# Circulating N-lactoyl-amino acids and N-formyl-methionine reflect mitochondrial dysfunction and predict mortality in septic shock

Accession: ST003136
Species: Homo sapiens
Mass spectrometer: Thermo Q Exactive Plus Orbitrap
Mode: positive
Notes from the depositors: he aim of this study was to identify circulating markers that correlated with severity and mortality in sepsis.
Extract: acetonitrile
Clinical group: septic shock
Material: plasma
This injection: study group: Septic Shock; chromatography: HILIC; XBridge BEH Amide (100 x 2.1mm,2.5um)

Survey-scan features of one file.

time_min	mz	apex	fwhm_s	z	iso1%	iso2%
3.55	150.113	1.0e6	6	1	6	-
3.55	126.066	4.6e5	7	-	-	-
3.55	133.032	4.0e5	10	-	-	-
3.55	102.128	2.1e5	10	-	-	-
3.55	207.049	1.0e5	9	-	-	-
3.55	110.071	7.4e4	15	-	-	-
3.55	103.021	7.0e4	7	-	-	-
3.55	416.316	6.5e4	7	-	-	-
3.57	298.115	3.5e5	10	-	-	-
3.57	548.234	3.4e5	6	1	27	-
3.57	154.072	3.3e5	10	-	-	-
3.57	244.093	2.4e5	9	1	26	-
3.57	579.293	1.8e5	6	-	-	-
3.57	363.146	1.7e5	7	-	-	-
3.57	222.149	1.7e5	5	-	-	-
3.57	597.303	1.3e5	6	-	-	-
3.57	532.340	8.0e4	13	-	-	-
3.57	148.076	7.9e4	4	-	-	-
3.57	541.747	7.2e4	10	-	-	-
3.57	374.254	6.6e4	12	-	-	-
3.59	149.096	6.1e5	6	-	-	-
3.59	182.067	5.8e5	7	-	-	-
3.59	112.051	5.4e5	9	-	-	-
3.59	158.118	5.0e5	9	-	-	-
3.59	197.129	4.4e5	8	1	9	-
3.59	353.159	4.3e5	6	-	-	-
3.59	371.170	4.0e5	6	-	-	-
3.59	195.138	3.4e5	6	-	-	-
3.59	192.069	3.1e5	12	-	-	-
3.59	107.049	2.8e5	6	-	-	-
3.59	344.041	2.7e5	17	-	-	-
3.59	135.080	2.5e5	6	-	-	-
3.59	192.105	2.0e5	8	-	-	-
3.59	158.081	2.0e5	17	-	-	-
3.59	227.175	1.9e5	6	-	-	-
3.59	339.048	1.7e5	17	-	-	-
3.59	335.149	1.5e5	5	-	-	-
3.59	206.045	1.3e5	9	-	-	-
3.59	150.058	1.2e5	11	-	-	-
3.59	112.112	1.2e5	13	-	-	-
3.59	483.234	1.0e5	12	-	-	-
3.59	185.067	8.8e4	9	-	-	-
3.59	418.553	7.7e4	14	-	-	-
3.59	104.053	6.0e4	11	-	-	-
3.61	91.054	7.4e5	11	-	-	-
3.61	193.122	6.1e5	5	1	13	-
3.61	167.091	3.9e5	8	-	-	-
3.61	259.104	2.3e5	7	-	-	-
3.61	375.146	1.6e5	8	-	-	-
3.61	83.049	1.2e5	12	-	-	-
3.61	509.335	1.1e5	5	-	-	-
3.61	351.144	1.1e5	5	-	-	-
3.61	165.091	9.4e4	8	-	-	-
3.61	341.044	9.3e4	17	-	-	-
3.61	370.158	8.2e4	7	-	-	-
3.61	184.118	7.5e4	6	-	-	-
3.61	111.092	6.4e4	39	-	-	-
3.61	123.044	6.1e4	6	-	-	-
3.63	342.044	1.1e6	19	-	-	-
3.63	177.043	9.5e5	19	-	-	-
3.63	393.050	9.4e5	19	-	-	-
3.63	179.041	9.1e5	19	-	-	-
3.63	442.059	5.9e5	20	-	-	-
3.63	553.058	4.2e5	16	-	-	-
3.63	464.192	4.0e5	5	-	-	-
3.63	301.139	3.6e5	10	-	-	-
3.63	226.107	3.5e5	7	-	-	-
3.63	478.197	3.3e5	8	1	30	-
3.63	160.076	2.8e5	4	-	-	-
3.63	147.065	2.3e5	13	-	-	-
3.63	555.055	2.0e5	18	-	-	-
3.63	219.076	1.9e5	13	-	-	-
3.63	215.103	1.7e5	13	-	-	-
3.63	225.123	1.7e5	6	-	-	-
3.63	98.060	1.7e5	14	-	-	-
3.63	79.450	1.7e5	16	-	-	-
3.63	289.041	1.6e5	18	-	-	-
3.63	285.005	1.4e5	10	-	-	-
3.63	129.055	1.4e5	13	-	-	-
3.63	254.102	1.4e5	7	-	-	-
3.63	445.054	1.2e5	17	-	-	-
3.63	153.066	1.1e5	41	-	-	-
3.63	550.352	1.1e5	16	-	-	-
3.63	532.541	9.5e4	18	-	-	-
3.63	369.130	9.5e4	4	-	-	-
3.63	541.547	9.2e4	10	-	-	-
3.63	523.735	7.2e4	12	-	-	-
3.63	420.550	6.6e4	17	-	-	-
3.63	312.547	6.0e4	16	-	-	-
3.63	334.092	6.0e4	13	-	-	-
3.65	332.243	9.5e5	10	1	17	-
3.65	514.171	4.6e5	5	1	29	-
3.65	181.038	3.1e5	18	-	-	-
3.65	551.061	2.8e5	19	-	-	-
3.65	101.071	2.5e5	7	-	-	-
3.65	550.062	1.8e5	24	-	-	-
3.65	283.007	1.6e5	7	-	-	-
3.65	558.956	1.5e5	18	-	-	-
3.65	141.999	1.2e5	10	-	-	-
3.65	88.064	9.8e4	20	-	-	-
3.65	656.069	8.8e4	17	-	-	-
3.65	271.227	6.6e4	17	-	-	-
3.65	392.051	6.2e4	17	-	-	-
3.65	71.037	6.1e4	12	-	-	-
3.67	136.076	1.5e6	6	1	10	-
3.67	266.116	9.9e5	6	-	-	-
3.67	83.060	5.1e5	7	-	-	-
3.67	323.171	5.0e5	16	-	-	-
3.67	171.076	4.7e5	6	-	-	-
3.67	158.154	4.4e5	5	-	-	-
3.67	219.113	3.6e5	6	-	-	-
3.67	310.176	3.1e5	17	-	-	-
3.67	220.097	1.4e5	5	-	-	-
3.67	568.162	1.2e5	13	-	-	-
3.67	549.950	1.1e5	13	-	-	-
3.67	505.047	1.1e5	20	-	-	-
3.67	142.061	9.2e4	30	-	-	-
3.67	289.067	6.8e4	5	-	-	-
3.67	559.358	6.3e4	14	-	-	-
3.67	145.061	5.9e4	8	-	-	-
3.69	302.123	1.4e6	6	1	15	-
3.69	448.050	1.2e6	17	-	-	-
3.69	391.053	1.1e6	19	-	-	-
3.69	499.056	9.3e5	25	-	-	-
3.69	285.047	8.9e5	18	-	-	-
3.69	501.053	8.2e5	16	-	-	-
3.69	497.059	7.6e5	18	-	-	-
3.69	454.150	6.9e5	4	1	23	-
3.69	304.129	6.7e5	5	-	-	-
3.69	127.050	6.6e5	8	-	-	-
3.69	395.047	6.1e5	18	-	-	-
3.69	707.076	5.6e5	22	-	-	-
3.69	287.044	5.3e5	19	-	-	-
3.69	283.050	5.2e5	19	-	-	-
3.69	552.059	5.1e5	19	-	-	-
3.69	450.048	4.9e5	17	-	-	-
3.69	389.056	4.6e5	19	-	-	-
3.69	503.050	3.5e5	16	-	-	-
3.69	554.057	3.5e5	16	-	-	-
3.69	721.055	3.2e5	24	-	-	-
3.69	319.165	3.2e5	8	1	16	-
3.69	76.039	2.7e5	12	-	-	-
3.69	128.046	2.6e5	11	-	-	-
3.69	79.228	2.6e5	19	-	-	-
3.69	159.076	2.5e5	10	-	-	-
3.69	95.024	2.3e5	7	-	-	-
3.69	207.113	2.1e5	11	-	-	-
3.69	79.006	2.0e5	10	-	-	-
3.69	660.063	2.0e5	14	-	-	-
3.69	567.762	1.9e5	11	-	-	-
3.69	585.172	1.8e5	14	-	-	-
3.69	232.044	1.8e5	18	-	-	-
3.69	230.046	1.8e5	17	-	-	-
3.69	113.035	1.7e5	6	-	-	-
3.69	607.059	1.6e5	25	-	-	-
3.69	113.107	1.6e5	5	-	-	-
3.69	484.160	1.6e5	6	-	-	-
3.69	397.044	1.6e5	19	-	-	-
3.69	168.033	1.5e5	6	-	-	-
3.69	556.053	1.4e5	18	-	-	-
3.69	872.077	1.4e5	16	-	-	-
3.69	874.074	1.4e5	16	-	-	-
3.69	541.346	1.4e5	11	-	-	-
3.69	609.056	1.3e5	19	-	-	-
3.69	559.157	1.3e5	12	-	-	-
3.69	190.098	1.2e5	6	-	-	-
3.69	662.060	1.2e5	23	-	-	-
3.69	567.561	1.2e5	19	-	-	-
3.69	337.051	1.1e5	18	-	-	-
3.69	452.045	1.1e5	16	-	-	-
3.69	447.051	1.1e5	20	-	-	-
3.69	603.064	1.1e5	8	-	-	-
3.69	558.756	1.1e5	13	-	-	-
3.69	79.672	1.0e5	17	-	-	-
3.69	550.151	1.0e5	14	-	-	-
3.69	78.784	1.0e5	19	-	-	-
3.69	166.086	9.8e4	20	-	-	-
3.69	180.065	9.8e4	11	-	-	-
3.69	105.070	9.4e4	6	-	-	-
3.69	139.063	9.4e4	6	-	-	-
3.69	606.060	8.1e4	8	-	-	-
3.69	118.050	7.7e4	12	-	-	-
3.69	234.041	7.7e4	18	-	-	-
3.69	449.048	7.6e4	7	-	-	-
3.69	155.070	7.3e4	29	-	-	-
3.69	150.055	6.7e4	7	-	-	-
3.69	345.003	5.9e4	18	-	-	-
3.69	194.070	5.8e4	10	-	-	-
3.71	181.072	1.4e6	11	1	10	-
3.71	468.153	1.4e6	4	1	21	-
3.71	313.085	1.2e6	5	1	14	-
3.71	74.096	9.5e5	11	-	-	-
3.71	144.066	7.9e5	14	-	-	-
3.71	259.050	6.1e5	5	-	-	-
3.71	500.285	4.8e5	5	1	23	-
3.71	456.332	4.7e5	6	1	28	-
3.71	114.055	4.5e5	14	-	-	-
3.71	157.072	4.4e5	11	-	-	-
3.71	160.097	3.6e5	5	-	-	-
3.71	175.112	3.5e5	5	-	-	-
3.71	172.097	3.4e5	6	-	-	-
3.71	126.022	3.0e5	6	-	-	-
3.71	190.107	3.0e5	6	-	-	-
3.71	155.056	2.8e5	4	-	-	-
3.71	167.107	2.7e5	5	-	-	-
3.71	198.062	2.4e5	6	-	-	-
3.71	440.137	2.2e5	4	-	-	-
3.71	301.118	2.2e5	14	-	-	-
3.71	603.183	2.1e5	11	-	-	-
3.71	138.055	2.0e5	14	-	-	-
3.71	202.053	2.0e5	10	-	-	-
3.71	182.081	1.9e5	14	-	-	-
3.71	576.567	1.9e5	12	-	-	-
3.71	141.066	1.8e5	16	-	-	-
3.71	594.378	1.8e5	18	-	-	-
3.71	124.039	1.7e5	17	-	-	-
3.71	567.962	1.7e5	12	-	-	-
3.71	224.091	1.6e5	4	-	-	-
3.71	146.081	1.6e5	6	-	-	-
3.71	576.768	1.6e5	13	-	-	-
3.71	127.075	1.5e5	5	-	-	-
3.71	387.165	1.4e5	7	-	-	-
3.71	198.043	1.4e5	5	-	-	-
3.71	157.061	1.4e5	6	-	-	-
3.71	576.366	1.4e5	12	-	-	-
3.71	593.976	1.3e5	16	-	-	-
3.71	88.087	1.2e5	5	-	-	-
3.71	145.032	1.2e5	16	-	-	-
3.71	217.107	1.2e5	5	-	-	-
3.71	407.206	1.2e5	5	-	-	-
3.71	111.044	1.1e5	16	-	-	-
3.71	107.086	1.1e5	8	-	-	-
3.71	185.117	1.1e5	8	-	-	-
3.71	164.038	1.1e5	5	-	-	-
3.71	174.076	1.1e5	6	-	-	-
3.71	97.065	1.0e5	7	-	-	-
3.71	126.055	1.0e5	11	-	-	-
3.71	90.055	9.9e4	18	-	-	-
3.71	194.066	9.9e4	8	-	-	-
3.71	211.133	9.8e4	12	-	-	-
3.71	154.050	9.5e4	10	-	-	-
3.71	576.968	8.8e4	12	-	-	-
3.71	81.070	8.7e4	10	-	-	-
3.71	95.086	8.4e4	27	-	-	-
3.71	370.063	8.1e4	7	-	-	-
3.71	105.034	8.1e4	11	-	-	-
3.71	109.065	7.1e4	10	-	-	-
3.71	156.102	6.6e4	11	-	-	-
3.71	131.082	5.8e4	14	-	-	-
3.73	113.060	1.4e6	4	-	-	-
3.73	170.118	1.2e6	5	-	-	-
3.73	182.048	9.5e5	4	-	-	-
3.73	186.076	7.4e5	6	-	-	-
3.73	255.098	7.0e5	5	-	-	-
3.73	204.087	6.5e5	5	-	-	-
3.73	170.970	4.8e5	10	-	-	-
3.73	188.128	4.3e5	5	-	-	-
3.73	204.123	3.9e5	5	-	-	-
3.73	189.069	2.9e5	8	-	-	-
3.73	125.071	2.7e5	24	-	-	-
3.73	137.071	2.5e5	33	-	-	-
3.73	142.123	2.3e5	5	-	-	-
3.73	168.066	2.1e5	6	-	-	-
3.73	153.041	2.1e5	7	-	-	-
3.73	585.372	2.1e5	9	-	-	-
3.73	123.055	2.0e5	11	-	-	-
3.73	272.185	1.9e5	8	-	-	-
3.73	594.177	1.8e5	13	-	-	-
3.73	262.111	1.8e5	6	-	-	-
3.73	190.144	1.8e5	7	-	-	-
3.73	551.248	1.7e5	4	-	-	-
3.73	337.175	1.5e5	8	-	-	-
3.73	187.071	1.4e5	6	-	-	-
3.73	120.011	1.4e5	20	-	-	-
3.73	445.595	9.7e4	8	-	-	-
3.73	97.076	8.6e4	14	-	-	-
3.73	246.124	7.1e4	8	-	-	-
3.73	200.092	7.0e4	7	-	-	-
3.75	271.092	1.5e6	8	1	13	-
3.75	258.170	1.3e6	8	1	14	-
3.75	602.983	2.2e5	13	-	-	-
3.75	229.155	1.9e5	5	-	-	-
3.75	102.066	1.6e5	8	-	-	-
3.75	544.312	1.5e5	4	-	-	-
3.75	585.572	1.5e5	9	-	-	-
3.75	612.189	1.2e5	13	-	-	-
3.75	238.108	1.2e5	6	-	-	-
3.75	394.172	1.2e5	5	-	-	-
3.75	594.578	1.0e5	16	-	-	-
3.75	268.118	9.9e4	5	-	-	-
3.75	324.174	7.0e4	14	-	-	-
3.77	175.072	4.6e5	8	-	-	-
3.77	221.081	4.3e5	5	-	-	-
3.77	368.080	3.1e5	7	1	17	-
3.77	611.788	2.5e5	12	-	-	-
3.77	230.102	1.8e5	6	-	-	-
3.77	392.101	1.8e5	5	-	-	-
3.77	602.782	1.5e5	16	-	-	-
3.77	603.384	1.4e5	14	-	-	-
3.77	629.198	1.3e5	11	-	-	-
3.77	611.588	1.3e5	13	-	-	-
3.77	193.086	1.2e5	7	-	-	-
3.77	549.852	1.1e5	12	-	-	-
3.77	131.058	1.0e5	8	-	-	-
3.77	119.086	9.2e4	16	-	-	-
3.77	781.989	8.7e4	12	2	98	-
3.77	187.097	8.0e4	11	-	-	-
3.77	748.970	8.0e4	10	2	85	-
3.77	705.445	7.0e4	8	-	-	-
3.77	378.177	6.9e4	7	-	-	-
3.77	978.274	6.5e4	13	-	-	-
3.77	612.390	6.1e4	8	-	-	-
3.77	535.176	6.0e4	13	-	-	-
3.79	239.091	4.8e5	7	-	-	-
3.79	254.220	3.5e5	7	-	-	-
3.79	173.096	2.9e5	6	-	-	-
3.79	252.125	2.8e5	7	-	-	-
3.79	256.118	2.7e5	6	-	-	-
3.79	85.028	2.6e5	10	-	-	-
3.79	620.593	2.2e5	12	-	-	-
3.79	629.398	2.0e5	15	-	-	-
3.79	620.793	1.8e5	13	-	-	-
3.79	286.140	1.6e5	8	-	-	-
3.79	647.410	1.5e5	7	-	-	-
3.79	256.224	1.4e5	6	-	-	-
3.79	534.842	1.3e5	11	-	-	-
3.79	620.994	1.2e5	10	-	-	-
3.79	782.240	1.2e5	11	2	53	-
3.79	749.220	1.1e5	10	2	53	-
3.79	727.207	1.1e5	8	-	-	-
3.79	585.773	1.1e5	14	-	-	-
3.79	454.316	1.0e5	6	-	-	-
3.79	638.003	9.3e4	16	-	-	-
3.79	760.227	8.7e4	12	2	64	-
3.79	128.107	8.6e4	17	-	-	-
3.79	737.962	6.6e4	10	2	141	-
3.79	108.081	6.6e4	10	-	-	-
3.79	815.761	6.5e4	11	-	-	-
3.79	638.805	6.3e4	6	-	-	-
3.81	244.066	5.4e5	7	-	-	-
3.81	180.102	4.5e5	7	-	-	-
3.81	638.204	1.9e5	12	-	-	-
3.81	611.989	1.9e5	12	-	-	-
3.81	534.107	1.9e5	7	-	-	-
3.81	262.960	1.8e5	6	-	-	-
3.81	253.109	1.6e5	5	-	-	-
3.81	664.820	1.5e5	11	-	-	-
3.81	174.113	1.5e5	8	-	-	-
3.81	120.044	1.4e5	5	-	-	-
3.81	646.808	1.4e5	6	-	-	-
3.81	629.599	1.4e5	13	-	-	-
3.81	564.192	1.4e5	25	-	-	-
3.81	655.814	1.3e5	8	-	-	-
3.81	270.135	1.3e5	5	-	-	-
3.81	542.179	1.3e5	12	-	-	-
3.81	793.497	1.3e5	11	-	-	-
3.81	243.069	1.3e5	6	-	-	-
3.81	620.392	1.3e5	12	-	-	-
3.81	638.604	1.2e5	10	-	-	-
3.81	647.210	1.2e5	13	-	-	-
3.81	629.800	1.2e5	10	-	-	-
3.81	664.619	1.1e5	20	-	-	-
3.81	534.675	1.0e5	8	3	94	-
3.81	393.223	9.5e4	10	-	-	-
3.81	738.214	9.3e4	11	-	-	-
3.81	221.092	9.1e4	6	-	-	-
3.81	793.246	9.0e4	11	2	68	-
3.81	655.613	9.0e4	9	-	-	-
3.81	527.504	9.0e4	14	-	-	-
3.81	633.255	8.4e4	5	-	-	-
3.81	770.981	7.3e4	13	2	117	-
3.81	804.002	6.5e4	10	2	106	-
3.81	716.450	6.2e4	12	-	-	-
3.81	716.200	5.9e4	19	-	-	-
3.81	792.996	5.9e4	15	-	-	-
3.83	421.160	1.3e6	6	1	20	-
3.83	100.112	8.6e5	7	-	-	-
3.83	266.139	6.0e5	7	1	13	-
3.83	274.119	5.3e5	5	-	-	-
3.83	299.139	4.5e5	14	1	20	-
3.83	302.196	4.3e5	17	-	-	-
3.83	273.145	2.0e5	5	-	-	-
3.83	229.118	2.0e5	5	-	-	-
3.83	453.150	1.9e5	5	-	-	-
3.83	128.071	1.9e5	22	-	-	-
3.83	100.022	1.7e5	6	-	-	-
3.83	231.134	1.6e5	5	-	-	-
3.83	556.855	1.6e5	12	3	74	-
3.83	376.167	1.5e5	25	-	-	-
3.83	251.075	1.5e5	7	-	-	-
3.83	571.698	1.4e5	10	-	-	-
3.83	638.404	1.4e5	13	-	-	-
3.83	647.009	1.3e5	15	-	-	-
3.83	557.022	1.1e5	14	-	-	-
3.83	549.684	1.1e5	17	-	-	-
3.83	408.180	1.1e5	7	-	-	-
3.83	251.128	1.0e5	6	-	-	-
3.83	673.425	1.0e5	16	-	-	-
3.83	264.054	9.4e4	6	-	-	-
3.83	656.014	9.2e4	11	-	-	-
